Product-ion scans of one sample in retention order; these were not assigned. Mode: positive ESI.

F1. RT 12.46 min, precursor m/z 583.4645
DOMINANT (> 70 %): 583.4681. MAJOR (30–70 %): 581.4132. TRACE (≤ 10 %): 121.1031	147.1168	151.1455	177.1658	291.2210	307.2686	345.2473	443.3506	523.4510	545.4839	569.4935	581.2770.

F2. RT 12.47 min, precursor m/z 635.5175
DOMINANT (> 70 %): 633.4988	635.5157. MAJOR (30–70 %): 525.4637	543.4757	632.4948	633.4202. MINOR (10–30 %): 149.1357	463.4086	516.4879	526.4601	527.4681	617.4987	631.4828	633.1506.

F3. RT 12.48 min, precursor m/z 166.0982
DOMINANT (> 70 %): 166.0996. MAJOR (30–70 %): 124.0877. TRACE (≤ 10 %): 131.0706	149.1344	150.0801.

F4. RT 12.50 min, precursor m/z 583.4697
DOMINANT (> 70 %): 583.4615. MAJOR (30–70 %): 581.4217. TRACE (≤ 10 %): 111.0814	189.1648	195.1363	219.1003	351.2947	377.3302	491.4485	523.4442	565.4630	569.4965	580.4327	581.6267.

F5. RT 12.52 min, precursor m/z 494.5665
DOMINANT (> 70 %): 494.5657. TRACE (≤ 10 %): 121.0992	133.0844	197.1158	219.1919	233.1016	243.2894	257.2109	314.0800	325.2516	399.3751	477.4016	478.3324	491.4533.

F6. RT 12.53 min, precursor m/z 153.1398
DOMINANT (> 70 %): 153.1381. MINOR (10–30 %): 152.0800. TRACE (≤ 10 %): 153.0608	153.1088.

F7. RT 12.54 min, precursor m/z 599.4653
DOMINANT (> 70 %): 599.4626. MAJOR (30–70 %): 597.4470. MINOR (10–30 %): 585.4871	596.4019	596.4457. TRACE (≤ 10 %): 97.1043	119.0861	125.0926	179.1850	195.1346	275.1581	317.2096	583.4804	596.9188.

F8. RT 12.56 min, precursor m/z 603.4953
DOMINANT (> 70 %): 601.4802	603.4867. MAJOR (30–70 %): 600.4695. MINOR (10–30 %): 95.0847	279.2294	341.2875	389.3426	489.3994	583.4675	585.4892	588.4973	601.5341. TRACE (≤ 10 %): 221.1574	411.3188.

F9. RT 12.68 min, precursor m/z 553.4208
DOMINANT (> 70 %): 553.4239. TRACE (≤ 10 %): 94.0718	95.0844	201.0897	246.1545	282.2908	282.3060	284.2582	298.0895	300.2893	511.2851	550.6302	551.4058	551.6260.

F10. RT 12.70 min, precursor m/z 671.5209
DOMINANT (> 70 %): 671.5231. MAJOR (30–70 %): 669.5043. TRACE (≤ 10 %): 254.1844	278.6956	346.2397	347.2564	438.2800	488.2227	499.9777	594.5602	623.0947	668.5072	668.5553	669.4296.

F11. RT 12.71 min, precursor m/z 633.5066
DOMINANT (> 70 %): 633.5063. MAJOR (30–70 %): 630.5124	631.4949. MINOR (10–30 %): 612.4837. TRACE (≤ 10 %): 145.1062	204.1481	231.2260	373.1033	417.3689	421.3614	525.4620	543.4689	619.5463	629.4937.

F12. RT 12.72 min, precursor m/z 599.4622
DOMINANT (> 70 %): 599.4608. MAJOR (30–70 %): 597.4452. MINOR (10–30 %): 585.4851. TRACE (≤ 10 %): 81.0693	107.9674	173.1336	226.1683	275.2045	303.2283	348.2677	417.3763	583.4844	584.4685	596.4354.

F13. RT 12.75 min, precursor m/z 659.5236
DOMINANT (> 70 %): 657.5100	659.5231. MINOR (10–30 %): 656.4943. TRACE (≤ 10 %): 101.0715	276.2068	355.2223	447.3773	463.3994	489.4200	525.4702	569.5021	641.1611	656.3439	657.4407.

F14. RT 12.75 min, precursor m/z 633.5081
DOMINANT (> 70 %): 630.5168	633.5031. MAJOR (30–70 %): 631.4997. MINOR (10–30 %): 612.5057	613.5186. TRACE (≤ 10 %): 101.0731	279.2358	285.0117	525.4673	527.4820	543.4774	611.5002	617.4785	618.5040.

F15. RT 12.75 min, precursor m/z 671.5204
DOMINANT (> 70 %): 671.5209. MAJOR (30–70 %): 669.5071. MINOR (10–30 %): 307.2652	669.4372. TRACE (≤ 10 %): 97.0771	135.1158	275.0999	275.1551	312.0874	325.8701	364.2552	366.2640	668.5323	669.6456.

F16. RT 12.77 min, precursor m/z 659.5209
DOMINANT (> 70 %): 657.5077	659.5197. MINOR (10–30 %): 656.4948. TRACE (≤ 10 %): 101.0685	101.0968	235.1259	335.1527	517.3938	519.3947	520.3989	533.4937	539.1215	559.4173	657.4225.

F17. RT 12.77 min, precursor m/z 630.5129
DOMINANT (> 70 %): 627.4944. MAJOR (30–70 %): 628.4968. MINOR (10–30 %): 611.5017	630.5136. TRACE (≤ 10 %): 609.4840	610.4951	612.4977	627.3644	628.3531	628.4284.

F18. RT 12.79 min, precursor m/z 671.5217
DOMINANT (> 70 %): 671.5229. MAJOR (30–70 %): 669.5052. MINOR (10–30 %): 668.4963. TRACE (≤ 10 %): 83.0855	117.0867	163.1533	334.2037	345.2467	347.0196	469.3254	545.3748	548.5538	617.4033	668.5504.

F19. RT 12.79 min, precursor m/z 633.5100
DOMINANT (> 70 %): 633.5043. MAJOR (30–70 %): 630.5152. MINOR (10–30 %): 631.4928	631.5264. TRACE (≤ 10 %): 411.8954	525.4764	543.4827	545.4937	601.5201	612.5034	615.5446	629.5127	630.4181	631.4148.

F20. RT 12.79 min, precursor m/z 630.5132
DOMINANT (> 70 %): 627.4945. MAJOR (30–70 %): 628.5016	630.5143. TRACE (≤ 10 %): 95.0863	247.1784	609.4824	610.4884	611.4962	612.4994	613.5140	626.4756	628.4366.

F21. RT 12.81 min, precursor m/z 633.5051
DOMINANT (> 70 %): 630.5111	633.5079. MAJOR (30–70 %): 631.5046. MINOR (10–30 %): 525.4689. TRACE (≤ 10 %): 95.0847	235.1279	279.2347	421.3601	543.4864	545.4937	612.5073	613.4974	629.5061	631.4166.

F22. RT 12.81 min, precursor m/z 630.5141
DOMINANT (> 70 %): 627.4930. MAJOR (30–70 %): 628.4965. MINOR (10–30 %): 630.5151. TRACE (≤ 10 %): 235.1327	330.2534	609.4815	610.4886	611.4932	612.5079	613.5217.

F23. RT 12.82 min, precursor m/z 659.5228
DOMINANT (> 70 %): 659.5214. MAJOR (30–70 %): 657.5056. MINOR (10–30 %): 656.5027. TRACE (≤ 10 %): 171.1202	185.1427	291.2298	321.2798	445.3603	487.4194	559.4399	621.4023	655.5101	656.3638	657.4293.

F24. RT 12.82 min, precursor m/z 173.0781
DOMINANT (> 70 %): 173.0788. MINOR (10–30 %): 128.0466	129.0981	130.0618	131.0382	154.9647.

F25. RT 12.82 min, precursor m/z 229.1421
DOMINANT (> 70 %): 229.1397. TRACE (≤ 10 %): 119.9587	183.1355	211.1279.

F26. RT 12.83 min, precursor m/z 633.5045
DOMINANT (> 70 %): 633.5037. MAJOR (30–70 %): 630.5125	631.5224. MINOR (10–30 %): 543.4723	612.5075. TRACE (≤ 10 %): 109.1016	135.1127	305.2519	421.3587	507.4668	537.4106	629.5123	631.3509	631.6497.

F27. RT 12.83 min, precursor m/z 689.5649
DOMINANT (> 70 %): 687.5457	689.5643. MAJOR (30–70 %): 686.5041	686.5387. MINOR (10–30 %): 686.4303	687.4269. TRACE (≤ 10 %): 299.2278	335.2548	408.3205	490.4266	575.4067	595.5301	655.4753	685.5216.

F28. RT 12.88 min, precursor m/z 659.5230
DOMINANT (> 70 %): 659.5233. MAJOR (30–70 %): 657.5095. TRACE (≤ 10 %): 131.0866	188.0640	235.1407	244.1358	447.3900	487.4176	516.4731	519.3879	567.4724	655.5356	656.4636	656.5138.

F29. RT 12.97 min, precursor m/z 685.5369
DOMINANT (> 70 %): 685.5370. MAJOR (30–70 %): 683.5206. MINOR (10–30 %): 682.5392. TRACE (≤ 10 %): 151.1578	173.1196	263.1575	303.2265	377.2122	418.3823	446.3583	473.3777	667.5396	683.1232	683.3833.

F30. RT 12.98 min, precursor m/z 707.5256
DOMINANT (> 70 %): 707.5225. MINOR (10–30 %): 705.5466. TRACE (≤ 10 %): 143.1053	195.0568	221.1177	260.1771	360.3365	623.5225	679.4668	703.4831	703.5441	704.4368	704.5501	705.4666.

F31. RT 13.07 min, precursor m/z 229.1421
DOMINANT (> 70 %): 229.1385. MINOR (10–30 %): 189.1144. TRACE (≤ 10 %): 90.9750	116.0723	147.0952	163.9614	175.0825	211.1021	227.1205.

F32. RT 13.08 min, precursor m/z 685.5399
DOMINANT (> 70 %): 683.5203	685.5394. MINOR (10–30 %): 667.5331	682.5244. TRACE (≤ 10 %): 119.0907	124.0881	139.0740	151.0761	361.0195	459.3779	580.2170	682.2922	682.4678	683.3962.

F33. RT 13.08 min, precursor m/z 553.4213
DOMINANT (> 70 %): 553.4241. MINOR (10–30 %): 142.9394	511.2870	550.6310. TRACE (≤ 10 %): 79.0508	133.1003	223.0730	282.2811	283.3299	371.0992	550.4800	551.3056	551.3854	551.4170.

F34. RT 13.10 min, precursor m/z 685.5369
DOMINANT (> 70 %): 683.5215	685.5392. MINOR (10–30 %): 682.5074. TRACE (≤ 10 %): 97.0680	223.1302	303.1932	445.3759	446.3675	572.5286	585.4438	653.5696	667.5219	683.4370	683.9579.

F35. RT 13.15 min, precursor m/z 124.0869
DOMINANT (> 70 %): 124.0869. TRACE (≤ 10 %): 83.0581.

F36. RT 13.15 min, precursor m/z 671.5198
DOMINANT (> 70 %): 671.5167. MAJOR (30–70 %): 669.5069. TRACE (≤ 10 %): 166.1303	189.0925	247.8226	264.9233	293.2716	415.8778	467.8057	515.3471	592.3395	651.4917	668.5031	669.5688.

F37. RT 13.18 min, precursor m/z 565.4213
DOMINANT (> 70 %): 565.4200. MINOR (10–30 %): 258.1614	264.2679	310.3062	330.2523	331.2523	545.4991	563.4065. TRACE (≤ 10 %): 173.0873	191.1014	259.1928	273.1855	322.2825	527.4825.

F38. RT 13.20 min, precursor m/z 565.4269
DOMINANT (> 70 %): 565.4226. MAJOR (30–70 %): 330.2590. MINOR (10–30 %): 173.0941	258.1611	259.1643	562.4929. TRACE (≤ 10 %): 191.1082	264.2708	331.2570	501.4719	545.4908	547.5242	563.4153	563.4613.

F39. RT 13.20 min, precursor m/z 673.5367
DOMINANT (> 70 %): 671.5182	673.5378. MINOR (10–30 %): 670.5046. TRACE (≤ 10 %): 205.1938	219.1944	382.1456	412.2489	435.9808	457.1106	493.3440	627.5032	657.5223	669.5092	671.6373.

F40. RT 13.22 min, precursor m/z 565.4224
DOMINANT (> 70 %): 565.4211. MINOR (10–30 %): 173.0948	258.1581	330.2527	331.2526. TRACE (≤ 10 %): 191.1072	259.1619	264.2749	282.2797	529.4869	544.5073	562.4805	563.4021	563.4944.

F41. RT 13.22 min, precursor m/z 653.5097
DOMINANT (> 70 %): 653.5118. MAJOR (30–70 %): 651.4926. MINOR (10–30 %): 346.2512	650.4837. TRACE (≤ 10 %): 158.1075	307.2601	333.2880	348.2502	439.2661	571.4467	584.5146	635.4733	650.5738	651.5792.

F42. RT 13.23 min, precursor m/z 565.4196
DOMINANT (> 70 %): 565.4203. MINOR (10–30 %): 173.0938	258.1595	330.2532. TRACE (≤ 10 %): 191.1067	282.2802	310.3106	331.2547	526.5043	544.5111	545.5065	562.4991	563.3725	563.4028.

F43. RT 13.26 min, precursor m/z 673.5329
DOMINANT (> 70 %): 671.5208	673.5370. MINOR (10–30 %): 670.5122. TRACE (≤ 10 %): 237.1272	264.9133	267.1836	307.2588	363.2443	425.3773	570.7164	582.8994	669.5165	671.4260	671.5937.

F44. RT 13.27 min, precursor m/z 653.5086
DOMINANT (> 70 %): 653.5104. MINOR (10–30 %): 651.4894. TRACE (≤ 10 %): 111.0896	123.0448	171.0807	235.1667	277.1624	295.1665	303.2053	346.2466	632.4955	637.5153	650.4890	651.4323.

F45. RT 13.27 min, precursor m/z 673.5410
DOMINANT (> 70 %): 673.5361. MAJOR (30–70 %): 671.5204. MINOR (10–30 %): 670.5135. TRACE (≤ 10 %): 133.0658	194.9527	243.1951	251.2037	311.7106	380.8960	417.3326	430.2523	454.9746	584.3895	654.5762.

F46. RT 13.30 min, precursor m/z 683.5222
DOMINANT (> 70 %): 683.5253. TRACE (≤ 10 %): 137.1091	161.1312	263.1614	445.3483	586.4499	679.5282	680.4954	680.5468	680.7305	680.9763	681.2251	681.5066	681.5850.

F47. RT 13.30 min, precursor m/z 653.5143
DOMINANT (> 70 %): 653.5096. MAJOR (30–70 %): 651.4955. MINOR (10–30 %): 346.2447. TRACE (≤ 10 %): 175.1009	177.1258	223.1347	328.2336	344.2319	349.2704	467.8215	509.1382	650.4642	650.5082	651.7823.

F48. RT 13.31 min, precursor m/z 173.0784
DOMINANT (> 70 %): 173.0774. MINOR (10–30 %): 128.0457. TRACE (≤ 10 %): 130.0614	146.0709	147.9102.

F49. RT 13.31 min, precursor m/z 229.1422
DOMINANT (> 70 %): 229.1442. MINOR (10–30 %): 188.9824. TRACE (≤ 10 %): 134.0679	138.1308	203.1278.

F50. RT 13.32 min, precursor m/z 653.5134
DOMINANT (> 70 %): 653.5125. MINOR (10–30 %): 346.2493	651.5017. TRACE (≤ 10 %): 142.9392	257.1109	257.1886	275.1663	345.2357	347.2504	634.5367	637.5185	640.5278	650.5066	651.1157.

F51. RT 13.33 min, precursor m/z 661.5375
DOMINANT (> 70 %): 659.5248	661.5378. MINOR (10–30 %): 263.1651	658.5046	658.5664. TRACE (≤ 10 %): 101.0700	223.1255	233.1803	304.2224	459.3863	519.3991	570.4888	629.4556	657.5024.

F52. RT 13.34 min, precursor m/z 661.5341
DOMINANT (> 70 %): 659.5228	661.5367. MINOR (10–30 %): 658.4961	658.5415. TRACE (≤ 10 %): 179.1411	217.0387	263.1649	291.2042	519.4015	523.4493	569.4990	570.4959	657.4955	657.5250.

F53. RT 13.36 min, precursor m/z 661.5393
DOMINANT (> 70 %): 659.5212	661.5381. MINOR (10–30 %): 658.5056	658.5407. TRACE (≤ 10 %): 86.0984	175.1583	279.1907	307.2631	332.6651	419.3524	435.2932	569.4915	640.5349	657.5208.

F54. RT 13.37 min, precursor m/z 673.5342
DOMINANT (> 70 %): 673.5324. MAJOR (30–70 %): 671.5203. MINOR (10–30 %): 670.5021. TRACE (≤ 10 %): 101.1001	117.0900	274.2072	277.8404	305.1872	336.9756	346.0075	526.3663	559.4426	668.9661	669.5104.

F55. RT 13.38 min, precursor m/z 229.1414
DOMINANT (> 70 %): 229.1404. MINOR (10–30 %): 148.0848. TRACE (≤ 10 %): 131.0605	162.0559	213.1864.

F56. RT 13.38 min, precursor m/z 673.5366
DOMINANT (> 70 %): 673.5326. MAJOR (30–70 %): 671.5188. MINOR (10–30 %): 670.4956. TRACE (≤ 10 %): 123.0477	140.0748	194.1263	263.1587	321.9420	516.0100	525.8563	654.5477	669.5298	670.4487	670.5677.

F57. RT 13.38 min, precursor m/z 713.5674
DOMINANT (> 70 %): 713.5643. MINOR (10–30 %): 710.5617	711.5440. TRACE (≤ 10 %): 101.0702	126.0677	157.1261	220.1385	254.2547	331.2585	332.2660	379.4127	406.3046	511.3294	710.6381.

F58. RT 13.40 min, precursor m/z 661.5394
DOMINANT (> 70 %): 659.5222	661.5383. MINOR (10–30 %): 658.5488. TRACE (≤ 10 %): 101.0737	263.1641	307.2761	371.2462	500.8434	512.6837	569.4845	570.4984	643.5253	657.5303	658.6208.

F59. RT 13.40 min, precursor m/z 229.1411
DOMINANT (> 70 %): 229.1408. MINOR (10–30 %): 181.9740	189.1135. TRACE (≤ 10 %): 187.1202.

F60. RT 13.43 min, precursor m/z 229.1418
DOMINANT (> 70 %): 229.1417. MINOR (10–30 %): 148.0899. TRACE (≤ 10 %): 163.9650	189.1109.

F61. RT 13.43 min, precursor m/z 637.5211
DOMINANT (> 70 %): 637.5199. MAJOR (30–70 %): 635.5170. MINOR (10–30 %): 330.2516	331.2552	634.5005. TRACE (≤ 10 %): 251.2037	273.1775	277.2206	422.2675	494.4023	528.4797	619.5241	634.1454	635.1500.

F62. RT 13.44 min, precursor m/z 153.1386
DOMINANT (> 70 %): 153.1393. MINOR (10–30 %): 152.0935	152.1135	153.1137.

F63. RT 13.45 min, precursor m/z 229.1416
DOMINANT (> 70 %): 229.1451. MINOR (10–30 %): 149.0713	172.0855	184.8887. TRACE (≤ 10 %): 124.0771	190.0962	190.9015.

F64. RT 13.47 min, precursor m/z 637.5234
DOMINANT (> 70 %): 637.5188. MAJOR (30–70 %): 330.2541	635.5156. MINOR (10–30 %): 634.5131. TRACE (≤ 10 %): 100.0606	177.1654	287.2345	331.2547	520.5542	527.4775	545.4841	634.1483	635.3444	635.4304.

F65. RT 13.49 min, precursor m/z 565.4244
DOMINANT (> 70 %): 565.4264. MINOR (10–30 %): 330.2578. TRACE (≤ 10 %): 258.1571	282.2788	284.2767	293.2596	299.3100	310.3047	331.2701	529.5197	550.5662	562.2941	562.5228	563.4880.

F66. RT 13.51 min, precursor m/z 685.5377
DOMINANT (> 70 %): 685.5416. MAJOR (30–70 %): 683.5256. TRACE (≤ 10 %): 81.0710	175.1340	263.1642	445.3750	447.3834	485.4020	548.5698	585.4573	587.4807	609.4836	682.5411	683.4374.

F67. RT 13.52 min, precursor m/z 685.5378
DOMINANT (> 70 %): 683.5208	685.5348. TRACE (≤ 10 %): 175.1252	204.0897	263.1552	264.1882	445.3667	447.3840	468.3155	475.3793	543.8959	587.4669	594.5015	682.5331.

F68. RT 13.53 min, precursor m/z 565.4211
DOMINANT (> 70 %): 565.4186. MINOR (10–30 %): 173.0949	258.1617	282.2826. TRACE (≤ 10 %): 222.2526	259.1646	265.2437	284.2643	331.2698	424.3965	499.4596	507.3658	509.3542	547.5043.

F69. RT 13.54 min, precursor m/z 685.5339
DOMINANT (> 70 %): 683.5189	685.5323. TRACE (≤ 10 %): 223.1329	263.1512	263.1742	322.7173	445.3686	448.9650	485.4146	611.4977	615.4923	682.4679	683.4416	683.6244.

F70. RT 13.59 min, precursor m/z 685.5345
DOMINANT (> 70 %): 685.5327. MAJOR (30–70 %): 683.5190. TRACE (≤ 10 %): 85.0763	175.1366	263.1578	438.2831	445.3607	585.4435	666.5244	670.4597	682.4886	682.5505	683.4297	683.9734.

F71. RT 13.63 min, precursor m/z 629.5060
DOMINANT (> 70 %): 627.4904	629.5048. MINOR (10–30 %): 324.2043. TRACE (≤ 10 %): 101.0689	267.1358	307.2686	308.2694	317.8940	361.2517	460.3497	620.3723	625.4527	626.4755	627.4319.

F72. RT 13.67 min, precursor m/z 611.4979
DOMINANT (> 70 %): 611.4974. MAJOR (30–70 %): 609.4836. TRACE (≤ 10 %): 201.1617	215.1443	277.1382	328.2339	330.2565	469.3911	471.3867	554.5690	574.5169	608.4168	608.4595	609.7440.

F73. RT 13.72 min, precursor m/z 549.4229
DOMINANT (> 70 %): 330.2504	549.4244. MAJOR (30–70 %): 329.2422	331.2620	493.3719. MINOR (10–30 %): 93.0653	147.0818	219.8983	242.1687	329.3416	429.3829	494.3620	512.9686	528.3647.

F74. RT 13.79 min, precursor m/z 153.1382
DOMINANT (> 70 %): 153.1404. MINOR (10–30 %): 125.1082.

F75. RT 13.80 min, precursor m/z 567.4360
DOMINANT (> 70 %): 567.4375. MAJOR (30–70 %): 258.1585	565.4210. MINOR (10–30 %): 264.2661	282.2755	546.5392	565.3667. TRACE (≤ 10 %): 162.0255	164.9229	173.0978	252.2666	332.2747	547.4977	564.4902.

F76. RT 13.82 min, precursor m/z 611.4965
DOMINANT (> 70 %): 611.4984. MAJOR (30–70 %): 609.4813. TRACE (≤ 10 %): 147.0949	263.1669	295.2762	318.9500	330.2498	391.3271	417.3658	452.1201	472.3863	573.5219	608.4130	608.4691.

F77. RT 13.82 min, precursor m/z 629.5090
DOMINANT (> 70 %): 627.4904	629.5049. MINOR (10–30 %): 223.1312	267.1315	307.2640	324.2035	627.4399. TRACE (≤ 10 %): 247.8324	322.1925	613.5362	615.5114	622.1796	626.4647	627.4108.

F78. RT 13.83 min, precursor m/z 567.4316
DOMINANT (> 70 %): 567.4371. MAJOR (30–70 %): 565.4200. MINOR (10–30 %): 258.1617	264.2686	503.4876	546.5236. TRACE (≤ 10 %): 173.0923	282.2770	330.2481	332.2703	333.2677	345.2170	547.5146	565.3478.

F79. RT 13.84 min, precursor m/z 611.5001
DOMINANT (> 70 %): 609.4872	611.5024. MINOR (10–30 %): 608.4680. TRACE (≤ 10 %): 223.1318	268.9801	332.2614	395.9648	403.2735	435.4594	439.3573	459.3895	477.4641	608.4304	609.4092.

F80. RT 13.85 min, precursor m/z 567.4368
DOMINANT (> 70 %): 567.4366. MINOR (10–30 %): 173.0909	264.2690	283.2818	332.2721	546.5193	565.4227. TRACE (≤ 10 %): 123.1118	203.0861	258.1582	282.2726	547.5337	564.4402	565.3468.

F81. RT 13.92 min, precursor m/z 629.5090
DOMINANT (> 70 %): 627.4957	629.5107. TRACE (≤ 10 %): 107.0869	116.9910	222.8863	223.0649	307.2730	362.2714	491.3586	563.4319	582.4704	611.4901	613.5115	626.5704.

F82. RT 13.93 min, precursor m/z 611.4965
DOMINANT (> 70 %): 609.4836	611.4965. MINOR (10–30 %): 223.1366	330.2601	608.4639. TRACE (≤ 10 %): 205.1972	273.2041	286.1058	306.1800	429.3653	540.9345	569.5014	608.4211	609.3777.

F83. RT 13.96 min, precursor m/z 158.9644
DOMINANT (> 70 %): 90.9768. MINOR (10–30 %): 158.9626.

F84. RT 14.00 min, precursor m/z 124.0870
DOMINANT (> 70 %): 124.0870. TRACE (≤ 10 %): 97.0762.

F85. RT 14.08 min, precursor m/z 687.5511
DOMINANT (> 70 %): 685.5364	687.5547. TRACE (≤ 10 %): 101.0696	102.0716	306.2167	389.3190	447.3790	487.4138	546.4156	549.3292	660.4412	684.2549	684.5390	685.4282.

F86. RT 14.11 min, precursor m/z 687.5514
DOMINANT (> 70 %): 687.5519. MAJOR (30–70 %): 685.5388. TRACE (≤ 10 %): 101.0699	238.1149	335.1400	363.2914	447.3820	488.4021	534.3350	631.4581	683.5485	684.5076	684.5369	685.4400.

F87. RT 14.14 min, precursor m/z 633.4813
DOMINANT (> 70 %): 631.5271	633.4838. MAJOR (30–70 %): 631.4638. MINOR (10–30 %): 630.5189. TRACE (≤ 10 %): 81.0674	90.0517	108.0891	151.1160	285.0909	304.3078	324.2070	425.1731	493.3185	613.5275.

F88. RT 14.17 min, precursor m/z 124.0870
DOMINANT (> 70 %): 124.0868. TRACE (≤ 10 %): 103.8965.

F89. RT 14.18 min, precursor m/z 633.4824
DOMINANT (> 70 %): 631.5320	633.4841. MAJOR (30–70 %): 631.4766. MINOR (10–30 %): 324.1996	630.5152. TRACE (≤ 10 %): 223.1379	228.1130	241.1215	242.1208	260.1642	348.2679	496.3471	502.9394	629.4817.

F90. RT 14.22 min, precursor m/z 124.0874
DOMINANT (> 70 %): 124.0871. MINOR (10–30 %): 123.0912. TRACE (≤ 10 %): 123.9607	124.0460.

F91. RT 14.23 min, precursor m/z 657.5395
DOMINANT (> 70 %): 655.5266	657.5436. MINOR (10–30 %): 654.5180. TRACE (≤ 10 %): 307.7149	330.2537	561.4576	653.4980	655.4131	655.6486.

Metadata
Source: Mus musculus
Instrument: maXis
Preparation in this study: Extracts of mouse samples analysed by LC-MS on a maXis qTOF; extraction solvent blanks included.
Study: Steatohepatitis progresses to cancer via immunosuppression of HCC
